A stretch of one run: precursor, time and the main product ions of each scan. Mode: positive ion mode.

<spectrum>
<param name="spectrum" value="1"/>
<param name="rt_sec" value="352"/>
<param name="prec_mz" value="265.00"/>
<x>241.9882 223.9775 256.0038 72.0818</x>
<h>999 579 365 32</h>
</spectrum>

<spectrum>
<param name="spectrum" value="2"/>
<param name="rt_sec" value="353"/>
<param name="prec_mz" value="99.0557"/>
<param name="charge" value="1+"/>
<x>99.0560 82.0535 57.0458 81.0456 58.0299</x>
<h>999 201 190 26 14</h>
</spectrum>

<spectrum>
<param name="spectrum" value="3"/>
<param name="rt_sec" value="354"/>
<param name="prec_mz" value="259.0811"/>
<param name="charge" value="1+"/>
<x>97.0292 69.0345 127.0395 85.0293 145.0499 216.0875 193.0507 241.0716 81.0345 141.1029</x>
<h>999 369 156 78 61 47 45 41 37 35</h>
</spectrum>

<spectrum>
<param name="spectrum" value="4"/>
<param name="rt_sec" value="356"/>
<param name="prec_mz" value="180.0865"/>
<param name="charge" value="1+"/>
<x>120.0661 180.0872 102.0557 60.0455 162.0766 148.0399 107.0499 88.0401 148.0604 84.0453</x>
<h>999 747 394 220 187 179 125 102 70 63</h>
</spectrum>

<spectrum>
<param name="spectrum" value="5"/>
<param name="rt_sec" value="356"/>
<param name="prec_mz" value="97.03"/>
<x>97.0293 69.0345 53.0034 70.0661 71.0136</x>
<h>999 175 36 12 8</h>
</spectrum>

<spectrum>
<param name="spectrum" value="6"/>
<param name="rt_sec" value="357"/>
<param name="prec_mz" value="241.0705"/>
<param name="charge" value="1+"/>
<x>97.0292 69.0345 241.0707 127.0396 91.0551 60.0455 81.0344 73.0295 109.0290 99.0448</x>
<h>999 781 256 213 128 125 125 117 99 84</h>
</spectrum>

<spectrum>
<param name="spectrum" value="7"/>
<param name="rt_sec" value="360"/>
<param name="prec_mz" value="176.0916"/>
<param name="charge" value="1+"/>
<x>98.0609 87.0450 126.0555 176.0926 90.0558 149.0240 158.0816 116.0714 130.1233 99.0642</x>
<h>999 593 470 379 190 178 173 91 72 38</h>
</spectrum>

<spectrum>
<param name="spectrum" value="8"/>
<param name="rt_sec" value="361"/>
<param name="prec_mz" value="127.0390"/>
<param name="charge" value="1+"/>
<x>81.0345 97.0292 69.0346 109.0292 127.0398 109.0767 99.0449 71.0503 53.0398 55.0190</x>
<h>999 910 816 665 418 335 254 195 193 180</h>
</spectrum>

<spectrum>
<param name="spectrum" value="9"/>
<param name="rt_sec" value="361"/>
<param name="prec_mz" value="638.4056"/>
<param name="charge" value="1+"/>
<x>638.4072 152.0711 134.0606 153.0746</x>
<h>999 983 719 40</h>
</spectrum>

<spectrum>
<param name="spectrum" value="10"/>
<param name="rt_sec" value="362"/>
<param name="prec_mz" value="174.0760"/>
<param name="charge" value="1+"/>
<x>84.0453 174.0768 156.0660 85.0293 115.0397 91.0399 137.0715 57.0346 61.0295 96.0452</x>
<h>999 788 301 177 130 80 77 75 68 63</h>
</spectrum>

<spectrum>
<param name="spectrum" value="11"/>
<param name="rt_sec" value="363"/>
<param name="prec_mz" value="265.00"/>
<x>241.9881 223.9776 256.0038 185.1736 184.1700 72.0818 116.0714</x>
<h>999 439 359 113 57 56 35</h>
</spectrum>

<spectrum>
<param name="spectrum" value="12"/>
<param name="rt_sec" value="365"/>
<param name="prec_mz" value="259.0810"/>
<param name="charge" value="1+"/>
<x>97.0292 69.0345 127.0396 85.0293 145.0500 193.0502 99.0448 109.0291 241.0711 115.0397</x>
<h>999 368 150 83 60 45 39 35 32 32</h>
</spectrum>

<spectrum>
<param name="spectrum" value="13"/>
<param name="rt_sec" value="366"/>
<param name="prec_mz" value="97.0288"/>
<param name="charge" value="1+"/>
<x>97.0293 69.0346 53.0034 71.0139 70.0661</x>
<h>999 165 30 10 9</h>
</spectrum>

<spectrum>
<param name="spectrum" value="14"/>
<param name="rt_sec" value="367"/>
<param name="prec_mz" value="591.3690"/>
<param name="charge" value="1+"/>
<x>591.3702 469.3333 423.3276 441.3382 451.3225 205.1595 227.1438 223.1698 203.1438 187.1488</x>
<h>999 447 318 305 240 231 226 169 125 123</h>
</spectrum>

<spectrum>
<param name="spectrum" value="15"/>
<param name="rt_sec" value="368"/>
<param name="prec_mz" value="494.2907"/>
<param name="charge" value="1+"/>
<x>152.0712 494.2925 134.0607 325.2180 153.0749 307.2072 135.0644</x>
<h>999 849 840 40 38 36 30</h>
</spectrum>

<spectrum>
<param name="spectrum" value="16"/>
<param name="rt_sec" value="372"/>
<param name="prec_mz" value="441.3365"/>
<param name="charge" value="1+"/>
<x>441.3381 423.3275 203.1440 424.3312 205.1595 199.1489 223.1701 187.1489 405.3169 175.1487</x>
<h>999 962 193 176 162 161 155 107 107 102</h>
</spectrum>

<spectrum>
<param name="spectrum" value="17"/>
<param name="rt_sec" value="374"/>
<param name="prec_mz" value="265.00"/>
<x>241.9883 223.9776 256.0040 116.0712 72.0818 117.0747 121.0850 120.0814</x>
<h>999 458 340 67 39 38 35 35</h>
</spectrum>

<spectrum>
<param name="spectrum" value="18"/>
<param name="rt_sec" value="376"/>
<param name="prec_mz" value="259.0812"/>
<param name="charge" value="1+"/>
<x>97.0293 69.0346 127.0396 85.0294 145.0501 193.0501 81.0345 115.0398 99.0450 98.0324</x>
<h>999 354 152 84 56 41 39 35 34 32</h>
</spectrum>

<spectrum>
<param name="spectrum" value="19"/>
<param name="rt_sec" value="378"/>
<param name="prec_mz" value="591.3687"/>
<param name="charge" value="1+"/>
<x>591.3701 469.3332 441.3380 423.3274 451.3225 205.1594 223.1700 227.1438 203.1439 187.1487</x>
<h>999 430 306 266 249 194 192 182 118 115</h>
</spectrum>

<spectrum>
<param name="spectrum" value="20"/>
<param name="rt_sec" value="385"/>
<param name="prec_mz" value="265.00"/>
<x>241.9883 223.9776 256.0040</x>
<h>999 572 338</h>
</spectrum>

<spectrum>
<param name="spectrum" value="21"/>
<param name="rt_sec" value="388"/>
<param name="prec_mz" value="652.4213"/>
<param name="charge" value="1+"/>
<x>652.4231 134.0606 152.0712 469.3330 634.4123 451.3227 205.1594 223.1698 620.3958 483.3488</x>
<h>999 906 420 241 173 140 120 74 58 57</h>
</spectrum>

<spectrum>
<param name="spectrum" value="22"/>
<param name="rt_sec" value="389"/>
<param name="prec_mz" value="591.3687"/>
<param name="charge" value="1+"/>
<x>591.3704 469.3332 441.3380 451.3225 423.3274 205.1594 227.1437 223.1699 187.1488 203.1439</x>
<h>999 516 297 280 276 208 203 186 145 114</h>
</spectrum>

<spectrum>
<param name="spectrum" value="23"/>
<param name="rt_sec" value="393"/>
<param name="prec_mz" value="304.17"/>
<x>205.0979 304.1664 72.0818 188.0713 134.0607 187.1448 215.1398 206.1011 152.0711 113.0604</x>
<h>999 608 456 315 253 244 181 68 59 41</h>
</spectrum>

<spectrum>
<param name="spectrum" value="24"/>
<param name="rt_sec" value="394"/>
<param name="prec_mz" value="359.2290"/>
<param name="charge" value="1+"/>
<x>86.0973 133.0613 199.1813 227.1760 147.0769 359.2322 191.1074 72.0818 175.1082 246.1454</x>
<h>999 445 442 423 380 368 340 308 297 286</h>
</spectrum>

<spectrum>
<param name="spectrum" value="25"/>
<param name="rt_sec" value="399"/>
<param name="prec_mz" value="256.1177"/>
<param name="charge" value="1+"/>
<x>60.0455 256.1187 90.0558 177.0554 137.0602 238.1082</x>
<h>999 465 135 41 40 35</h>
</spectrum>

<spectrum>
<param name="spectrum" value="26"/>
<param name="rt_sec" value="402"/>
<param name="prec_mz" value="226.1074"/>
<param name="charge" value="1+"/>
<x>60.0455 226.1083 90.0558 107.0500 208.0976 190.0864 147.0445</x>
<h>999 354 115 49 39 39 34</h>
</spectrum>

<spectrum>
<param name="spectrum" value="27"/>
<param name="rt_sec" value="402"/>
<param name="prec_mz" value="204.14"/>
<x>86.0973 87.1006 102.0921 103.0954</x>
<h>999 110 40 33</h>
</spectrum>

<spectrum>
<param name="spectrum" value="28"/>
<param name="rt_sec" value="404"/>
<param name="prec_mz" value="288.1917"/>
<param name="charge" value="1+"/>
<x>129.1028 157.0978 143.1185 171.1134 132.1027 72.0818 86.0974 118.0871 189.1237</x>
<h>999 606 599 455 310 277 156 52 49</h>
</spectrum>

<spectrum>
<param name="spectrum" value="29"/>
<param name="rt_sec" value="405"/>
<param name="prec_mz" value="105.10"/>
<x>60.0819 58.0662 61.0853</x>
<h>999 81 57</h>
</spectrum>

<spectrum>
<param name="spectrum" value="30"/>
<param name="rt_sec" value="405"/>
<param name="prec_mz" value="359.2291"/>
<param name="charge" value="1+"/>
<x>147.0770 86.0974 359.2307 228.1351 132.1024 341.2195 185.1655 130.0505 246.1455 200.1403</x>
<h>999 472 376 302 290 269 229 164 153 136</h>
</spectrum>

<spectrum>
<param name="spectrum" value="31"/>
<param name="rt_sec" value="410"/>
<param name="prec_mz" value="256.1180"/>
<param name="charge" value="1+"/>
<x>60.0455 256.1188 90.0559 177.0553 137.0603</x>
<h>999 528 141 46 44</h>
</spectrum>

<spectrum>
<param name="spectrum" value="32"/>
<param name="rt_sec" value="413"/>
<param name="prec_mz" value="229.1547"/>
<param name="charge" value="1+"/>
<x>116.0714 229.1557 86.0974 70.0662 83.0864 129.0550 111.0449 55.0553 147.0655 101.0606</x>
<h>999 823 539 220 147 112 102 97 89 77</h>
</spectrum>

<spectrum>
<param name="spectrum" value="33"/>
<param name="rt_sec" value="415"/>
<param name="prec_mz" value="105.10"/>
<x>60.0819 58.0662 61.0852</x>
<h>999 77 62</h>
</spectrum>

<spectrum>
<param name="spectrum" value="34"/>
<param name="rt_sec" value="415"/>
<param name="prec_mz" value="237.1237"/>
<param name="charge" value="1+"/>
<x>166.0869 120.0815 237.1243 154.9781 172.9887 191.1186 167.0906</x>
<h>999 301 137 111 102 88 62</h>
</spectrum>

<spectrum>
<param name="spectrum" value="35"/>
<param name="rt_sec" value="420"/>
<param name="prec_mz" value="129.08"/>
<x>87.0675 70.0411 70.0663 84.0818 88.0764</x>
<h>999 115 86 83 41</h>
</spectrum>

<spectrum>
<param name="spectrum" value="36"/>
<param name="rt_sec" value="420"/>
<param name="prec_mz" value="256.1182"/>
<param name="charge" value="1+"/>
<x>60.0455 256.1188 90.0559 177.0552 137.0602 238.1081</x>
<h>999 522 138 51 37 36</h>
</spectrum>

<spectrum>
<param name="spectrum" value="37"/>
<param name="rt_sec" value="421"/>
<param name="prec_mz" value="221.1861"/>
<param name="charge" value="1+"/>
<x>104.1079 158.0130 116.9866 98.9763 104.0538 134.9970 140.0024 205.1593 180.9788 102.0919</x>
<h>999 408 293 255 226 214 144 137 33 31</h>
</spectrum>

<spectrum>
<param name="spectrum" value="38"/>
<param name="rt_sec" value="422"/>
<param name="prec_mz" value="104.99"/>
<x>60.0819 58.0662 61.0854</x>
<h>999 92 55</h>
</spectrum>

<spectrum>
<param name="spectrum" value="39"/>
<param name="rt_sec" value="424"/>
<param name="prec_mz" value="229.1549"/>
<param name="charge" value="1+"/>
<x>229.1557 70.0662 116.0714 86.0974 83.0865 129.0552 111.0448 147.0659 101.0606 55.0553</x>
<h>999 386 306 139 80 65 47 39 34 26</h>
</spectrum>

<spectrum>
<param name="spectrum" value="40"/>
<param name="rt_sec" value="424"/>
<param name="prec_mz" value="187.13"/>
<x>187.1271 104.9931 88.0225 83.0865 170.0816 142.0691 105.0490</x>
<h>999 821 688 108 81 50 37</h>
</spectrum>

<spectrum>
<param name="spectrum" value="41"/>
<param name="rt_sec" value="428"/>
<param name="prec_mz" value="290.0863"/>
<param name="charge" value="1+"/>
<x>174.0394 290.0870 173.1292 201.1239 187.1444</x>
<h>999 290 103 49 36</h>
</spectrum>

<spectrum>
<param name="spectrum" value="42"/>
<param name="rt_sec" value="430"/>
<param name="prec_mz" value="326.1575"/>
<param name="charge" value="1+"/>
<x>152.0573 98.9850 59.0615 174.9928 268.1050 251.0013 213.1244 60.0567 211.1451</x>
<h>999 618 617 368 160 142 37 35 30</h>
</spectrum>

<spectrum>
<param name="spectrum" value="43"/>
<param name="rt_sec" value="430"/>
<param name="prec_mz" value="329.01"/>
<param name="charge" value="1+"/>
<x>98.9850 174.9928 176.9898 252.9979 247.0050 104.9932 251.0008 329.0071</x>
<h>999 347 167 152 151 127 79 39</h>
</spectrum>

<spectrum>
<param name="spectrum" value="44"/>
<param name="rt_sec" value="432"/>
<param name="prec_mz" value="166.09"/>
<x>120.0815 142.0355 143.0368 119.0197 144.0327 160.0461 166.0869 121.0849 137.0301 124.0251</x>
<h>999 439 181 172 117 81 80 50 47 43</h>
</spectrum>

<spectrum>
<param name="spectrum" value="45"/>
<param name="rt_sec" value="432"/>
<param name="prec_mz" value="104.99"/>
<x>60.0819 58.0662 61.0852</x>
<h>999 153 41</h>
</spectrum>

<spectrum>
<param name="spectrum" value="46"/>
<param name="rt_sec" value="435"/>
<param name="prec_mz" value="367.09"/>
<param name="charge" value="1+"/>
<x>59.0615 309.0421</x>
<h>999 107</h>
</spectrum>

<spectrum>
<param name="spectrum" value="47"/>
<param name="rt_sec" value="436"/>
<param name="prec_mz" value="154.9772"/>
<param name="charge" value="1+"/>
<x>149.9725 131.9620 95.0613 154.9778 69.9621</x>
<h>999 641 223 81 51</h>
</spectrum>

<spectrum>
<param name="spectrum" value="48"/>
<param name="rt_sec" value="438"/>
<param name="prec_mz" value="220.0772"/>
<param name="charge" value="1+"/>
<x>220.0781 205.1592 149.0239 203.1437 94.0663 206.1633</x>
<h>999 70 36 23 6 5</h>
</spectrum>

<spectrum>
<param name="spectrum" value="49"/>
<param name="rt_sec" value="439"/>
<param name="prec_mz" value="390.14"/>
<x>197.0814 179.0708 149.0239 105.0342 167.0344 71.0865 198.0847 355.1054 57.0710 141.0189</x>
<h>999 602 491 337 174 120 59 52 52 48</h>
</spectrum>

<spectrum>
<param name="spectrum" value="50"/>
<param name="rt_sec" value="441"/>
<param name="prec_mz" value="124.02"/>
<x>119.0195 101.0091 111.0213 120.0206</x>
<h>999 118 95 76</h>
</spectrum>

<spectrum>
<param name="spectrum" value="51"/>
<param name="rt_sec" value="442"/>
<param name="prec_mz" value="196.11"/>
<x>154.9778 172.9885 105.0342 149.9724 138.0554 131.9619 179.0705 89.0605 113.9513 173.9926</x>
<h>999 780 520 502 402 332 72 53 36 32</h>
</spectrum>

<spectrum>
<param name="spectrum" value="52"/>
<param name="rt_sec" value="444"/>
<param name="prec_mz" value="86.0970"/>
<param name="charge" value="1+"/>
<x>86.0974 53.0034 69.0709 70.0410 61.9997</x>
<h>999 306 76 13 12</h>
</spectrum>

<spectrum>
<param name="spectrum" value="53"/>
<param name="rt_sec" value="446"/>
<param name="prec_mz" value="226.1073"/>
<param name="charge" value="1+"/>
<x>60.0455 226.1082 90.0559 107.0500 190.0872 147.0447 208.0976</x>
<h>999 352 103 49 42 34 30</h>
</spectrum>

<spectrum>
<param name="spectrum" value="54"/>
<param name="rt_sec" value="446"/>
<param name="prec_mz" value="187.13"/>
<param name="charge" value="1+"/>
<x>187.1269 88.0225 104.9930 83.0864 138.0553 142.0690</x>
<h>999 841 343 106 62 41</h>
</spectrum>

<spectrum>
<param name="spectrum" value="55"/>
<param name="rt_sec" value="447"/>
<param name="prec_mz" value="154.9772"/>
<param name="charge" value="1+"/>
<x>149.9725 131.9619 95.0613 154.9779 69.9620</x>
<h>999 638 191 91 57</h>
</spectrum>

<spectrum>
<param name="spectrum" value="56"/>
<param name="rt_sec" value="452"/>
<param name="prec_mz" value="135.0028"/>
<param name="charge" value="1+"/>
<x>135.0034 73.0658 59.0503 86.0976 107.0506 109.0061</x>
<h>999 277 133 100 87 67</h>
</spectrum>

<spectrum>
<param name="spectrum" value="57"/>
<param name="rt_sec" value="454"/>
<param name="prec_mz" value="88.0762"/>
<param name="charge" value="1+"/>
<x>88.0766 70.0662 72.0818 72.0454 71.0696</x>
<h>999 245 126 63 10</h>
</spectrum>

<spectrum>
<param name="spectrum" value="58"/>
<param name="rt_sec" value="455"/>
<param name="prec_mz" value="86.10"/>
<x>86.0974 69.0709 53.0034 57.0584 58.0664 56.0505</x>
<h>999 762 192 152 111 30</h>
</spectrum>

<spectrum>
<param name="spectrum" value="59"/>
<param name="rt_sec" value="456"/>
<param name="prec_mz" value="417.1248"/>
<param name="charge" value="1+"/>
<x>174.0393 266.0756 134.0330 267.0783</x>
<h>999 636 149 38</h>
</spectrum>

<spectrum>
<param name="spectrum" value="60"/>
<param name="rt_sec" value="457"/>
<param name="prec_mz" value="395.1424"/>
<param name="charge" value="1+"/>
<x>112.0512 244.0936 174.0393</x>
<h>999 403 104</h>
</spectrum>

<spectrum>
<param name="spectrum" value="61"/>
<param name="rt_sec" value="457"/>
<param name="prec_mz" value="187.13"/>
<x>187.1269 88.0225 169.0978 83.0863 104.9932 142.0699</x>
<h>999 763 78 75 68 30</h>
</spectrum>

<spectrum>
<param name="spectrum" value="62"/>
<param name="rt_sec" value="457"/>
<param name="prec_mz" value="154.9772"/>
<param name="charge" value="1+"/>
<x>149.9724 131.9618 95.0612 154.9777 69.9619</x>
<h>999 637 338 79 57</h>
</spectrum>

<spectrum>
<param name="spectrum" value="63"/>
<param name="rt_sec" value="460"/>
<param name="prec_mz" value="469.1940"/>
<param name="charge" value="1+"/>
<x>226.1081 112.0513 244.0937 60.0455 227.1115 266.0759</x>
<h>999 410 199 193 67 31</h>
</spectrum>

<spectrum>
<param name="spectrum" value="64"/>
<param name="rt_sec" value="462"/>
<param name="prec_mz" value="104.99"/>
<x>60.0819 58.0662 88.0766 70.0662</x>
<h>999 386 141 110</h>
</spectrum>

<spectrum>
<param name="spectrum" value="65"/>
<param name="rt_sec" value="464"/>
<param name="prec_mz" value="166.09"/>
<x>120.0814 142.0354 119.0196 143.0367 144.0328 166.0868 121.0848 160.0459 131.0496 120.0205</x>
<h>999 286 108 104 80 73 55 53 35 31</h>
</spectrum>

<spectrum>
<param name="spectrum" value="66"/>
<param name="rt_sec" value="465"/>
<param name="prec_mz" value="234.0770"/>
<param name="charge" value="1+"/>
<x>234.0773 144.9935 112.0741 217.1080 88.0221</x>
<h>999 690 182 158 37</h>
</spectrum>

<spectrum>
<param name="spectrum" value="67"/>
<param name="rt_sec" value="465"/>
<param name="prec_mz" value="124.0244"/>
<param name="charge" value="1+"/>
<x>119.0196 101.0092 111.0214 120.0201</x>
<h>999 108 94 84</h>
</spectrum>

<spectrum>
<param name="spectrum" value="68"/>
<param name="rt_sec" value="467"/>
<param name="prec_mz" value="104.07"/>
<x>58.0662 104.0714 60.0818</x>
<h>999 245 200</h>
</spectrum>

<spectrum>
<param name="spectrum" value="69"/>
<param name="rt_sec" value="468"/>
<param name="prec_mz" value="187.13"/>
<x>187.1269 88.0224 104.9930 83.0864 142.0692 105.0487</x>
<h>999 775 426 99 55 35</h>
</spectrum>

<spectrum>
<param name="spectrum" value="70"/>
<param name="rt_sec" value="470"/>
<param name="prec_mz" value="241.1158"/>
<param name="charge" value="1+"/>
<x>241.1165 128.0323 142.0478 175.9861 60.0455 177.9810 98.9762 177.0079 223.1062 197.0910</x>
<h>999 142 116 45 35 34 20 19 19 17</h>
</spectrum>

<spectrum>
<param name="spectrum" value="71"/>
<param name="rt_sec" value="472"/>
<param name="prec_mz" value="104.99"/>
<x>58.0662 59.0696 60.0818</x>
<h>999 62 37</h>
</spectrum>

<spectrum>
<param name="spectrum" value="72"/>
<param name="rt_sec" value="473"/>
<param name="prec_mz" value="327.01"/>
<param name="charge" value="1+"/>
<x>98.9850 174.9928 251.0010 145.0500 327.0083</x>
<h>999 529 229 43 39</h>
</spectrum>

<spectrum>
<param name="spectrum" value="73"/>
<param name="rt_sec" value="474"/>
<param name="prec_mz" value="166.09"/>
<x>120.0814 142.0355 119.0196 143.0367 144.0328 160.0461 166.0868 120.0206 137.0300 121.0849</x>
<h>999 657 243 242 189 132 73 70 68 58</h>
</spectrum>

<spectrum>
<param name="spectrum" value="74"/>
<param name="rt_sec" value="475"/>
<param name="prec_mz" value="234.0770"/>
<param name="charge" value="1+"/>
<x>234.0775 144.9935 217.1078 112.0740 173.0811 88.0223</x>
<h>999 722 188 177 65 39</h>
</spectrum>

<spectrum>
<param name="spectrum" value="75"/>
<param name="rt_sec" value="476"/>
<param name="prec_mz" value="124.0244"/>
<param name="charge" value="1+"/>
<x>119.0196 101.0092 120.0203 111.0214</x>
<h>999 110 100 93</h>
</spectrum>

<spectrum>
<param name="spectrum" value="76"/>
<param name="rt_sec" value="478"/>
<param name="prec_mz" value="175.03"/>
<x>175.0275 129.1052 157.0169 129.0218 128.1010 118.0871 140.0799 158.0203 88.0225 130.0324</x>
<h>999 734 543 148 55 39 26 25 25 23</h>
</spectrum>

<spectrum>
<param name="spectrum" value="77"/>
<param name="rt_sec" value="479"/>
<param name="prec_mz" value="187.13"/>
<x>187.1270 88.0225 104.9931 83.0864 142.0689 105.0487</x>
<h>999 688 333 77 37 30</h>
</spectrum>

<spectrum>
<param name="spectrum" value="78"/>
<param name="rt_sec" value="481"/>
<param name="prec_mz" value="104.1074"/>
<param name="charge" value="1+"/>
<x>104.1078 58.0663 60.0819</x>
<h>999 520 132</h>
</spectrum>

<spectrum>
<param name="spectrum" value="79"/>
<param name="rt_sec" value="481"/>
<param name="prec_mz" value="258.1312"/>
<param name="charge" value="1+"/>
<x>258.1319 171.0635 155.0685 58.0662 158.0813</x>
<h>999 618 244 37 19</h>
</spectrum>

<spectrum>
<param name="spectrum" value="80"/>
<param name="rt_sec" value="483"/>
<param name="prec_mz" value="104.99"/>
<x>58.0663 60.0819 88.0766 59.0695</x>
<h>999 577 49 46</h>
</spectrum>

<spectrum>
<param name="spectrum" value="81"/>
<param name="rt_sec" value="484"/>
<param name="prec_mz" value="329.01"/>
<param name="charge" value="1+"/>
<x>98.9850 174.9928 176.9899 252.9983 306.0412 251.0010 329.0060 224.0927</x>
<h>999 379 183 130 78 72 40 39</h>
</spectrum>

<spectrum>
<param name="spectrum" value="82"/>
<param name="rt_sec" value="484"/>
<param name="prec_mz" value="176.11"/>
<x>129.1053 149.0239 157.0170 159.0140 118.0869 129.0220 131.0192 140.0801</x>
<h>999 176 156 128 107 57 31 30</h>
</spectrum>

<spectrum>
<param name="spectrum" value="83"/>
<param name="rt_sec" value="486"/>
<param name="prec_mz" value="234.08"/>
<x>234.0778 144.9935 112.0741 217.1079 173.0813</x>
<h>999 682 179 174 31</h>
</spectrum>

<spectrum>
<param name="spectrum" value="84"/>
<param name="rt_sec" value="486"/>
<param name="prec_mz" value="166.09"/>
<x>142.0355 120.0814 119.0196 143.0367 144.0327 160.0460 120.0204 137.0302 124.0249 161.0476</x>
<h>999 821 389 361 273 178 124 101 82 70</h>
</spectrum>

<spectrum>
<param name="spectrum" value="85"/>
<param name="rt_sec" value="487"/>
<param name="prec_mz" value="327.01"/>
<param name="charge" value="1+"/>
<x>98.9850 174.9929 251.0013</x>
<h>999 559 211</h>
</spectrum>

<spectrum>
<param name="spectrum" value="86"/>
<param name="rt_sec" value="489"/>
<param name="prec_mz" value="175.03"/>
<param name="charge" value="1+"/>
<x>175.0277 157.0170 129.1053 129.0221 118.0871 158.0206</x>
<h>999 609 252 190 27 26</h>
</spectrum>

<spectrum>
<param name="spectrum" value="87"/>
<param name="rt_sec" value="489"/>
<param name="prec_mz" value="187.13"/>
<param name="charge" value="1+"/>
<x>187.1270 88.0225 104.9931 83.0866 123.0030 142.0689</x>
<h>999 858 154 118 59 55</h>
</spectrum>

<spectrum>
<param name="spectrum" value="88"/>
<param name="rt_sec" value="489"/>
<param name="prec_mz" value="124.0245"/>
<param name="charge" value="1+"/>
<x>119.0196 111.0213 120.0205 101.0091</x>
<h>999 107 102 92</h>
</spectrum>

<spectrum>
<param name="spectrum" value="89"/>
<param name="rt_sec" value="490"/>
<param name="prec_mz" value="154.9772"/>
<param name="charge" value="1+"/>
<x>149.9725 131.9620 95.0613 137.0713 154.9776 61.0118 69.9619 58.0662</x>
<h>999 579 541 85 73 64 43 37</h>
</spectrum>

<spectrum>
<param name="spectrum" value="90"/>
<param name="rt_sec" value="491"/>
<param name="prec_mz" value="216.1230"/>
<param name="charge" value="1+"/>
<x>216.1239 98.0974 81.0709 173.0811 155.0709 116.0713 72.0819 74.0976 111.0447 160.0611</x>
<h>999 241 210 150 106 99 85 77 67 55</h>
</spectrum>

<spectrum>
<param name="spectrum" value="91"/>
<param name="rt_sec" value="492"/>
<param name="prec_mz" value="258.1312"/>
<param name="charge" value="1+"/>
<x>258.1321 171.0634 155.0684 158.0818</x>
<h>999 585 237 84</h>
</spectrum>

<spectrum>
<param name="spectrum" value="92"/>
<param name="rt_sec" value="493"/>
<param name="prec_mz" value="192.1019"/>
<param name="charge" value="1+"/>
<x>192.1027 133.0655 145.0654 174.0921 162.0920 107.0500 147.0812 157.0654 175.0760 161.0846</x>
<h>999 206 156 86 85 60 52 40 39 15</h>
</spectrum>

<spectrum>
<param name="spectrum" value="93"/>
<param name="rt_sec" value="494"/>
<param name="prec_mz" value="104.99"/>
<x>60.0819 58.0662 88.0765 61.0852</x>
<h>999 353 83 59</h>
</spectrum>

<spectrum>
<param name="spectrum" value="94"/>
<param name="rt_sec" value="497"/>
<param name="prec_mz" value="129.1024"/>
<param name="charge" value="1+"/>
<x>129.1030 70.0662 87.0675 84.0817 59.0615 112.0765 111.0924 112.0879 88.0766 70.0410</x>
<h>999 321 283 160 127 86 75 68 42 33</h>
</spectrum>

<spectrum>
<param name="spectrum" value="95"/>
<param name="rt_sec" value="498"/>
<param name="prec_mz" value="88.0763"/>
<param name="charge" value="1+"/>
<x>88.0766 70.0662 72.0818 72.0454 59.0503</x>
<h>999 232 112 65 8</h>
</spectrum>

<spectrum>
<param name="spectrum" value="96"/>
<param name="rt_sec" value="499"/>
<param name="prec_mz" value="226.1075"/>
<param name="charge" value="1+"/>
<x>60.0455 226.1081 167.0546 90.0559 107.0500 112.0490 190.0870 147.0448 138.0280 208.0976</x>
<h>999 373 215 114 49 37 37 34 32 31</h>
</spectrum>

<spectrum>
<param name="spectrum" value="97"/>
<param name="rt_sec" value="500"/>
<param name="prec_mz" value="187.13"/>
<x>146.0606 187.1269 88.0224 104.9931 144.0814 170.0607 118.0658</x>
<h>999 251 189 161 161 53 47</h>
</spectrum>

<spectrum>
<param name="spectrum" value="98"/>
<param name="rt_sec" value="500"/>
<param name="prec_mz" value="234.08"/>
<x>234.0768 144.9936 112.0740 217.1078 88.0221 161.0709 188.0814 86.0971 173.0809</x>
<h>999 660 176 116 38 34 30 25 25</h>
</spectrum>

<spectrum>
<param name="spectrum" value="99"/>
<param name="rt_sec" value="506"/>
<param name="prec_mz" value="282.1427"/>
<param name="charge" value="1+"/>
<x>282.1434 169.0590 258.9986 277.0094 114.9621 171.0246 152.0324 151.0485 104.9932 278.0108</x>
<h>999 185 118 118 108 49 43 36 25 21</h>
</spectrum>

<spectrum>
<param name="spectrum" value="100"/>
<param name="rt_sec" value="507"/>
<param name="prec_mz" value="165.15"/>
<x>142.0355 119.0196 88.1068 160.0461 148.1276 143.0367 137.0301 124.0250 120.0814 101.0091</x>
<h>999 318 187 180 175 138 86 78 55 54</h>
</spectrum>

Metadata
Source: Avena barbata
Instrument: Q Exactive
Preparation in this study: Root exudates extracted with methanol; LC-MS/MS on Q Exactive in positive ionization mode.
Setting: hydroponic culture
Time: 6 weeks
Method: positive mode, MS/MS, Q Exactive
Extract: methanol
Material: root exudate
Data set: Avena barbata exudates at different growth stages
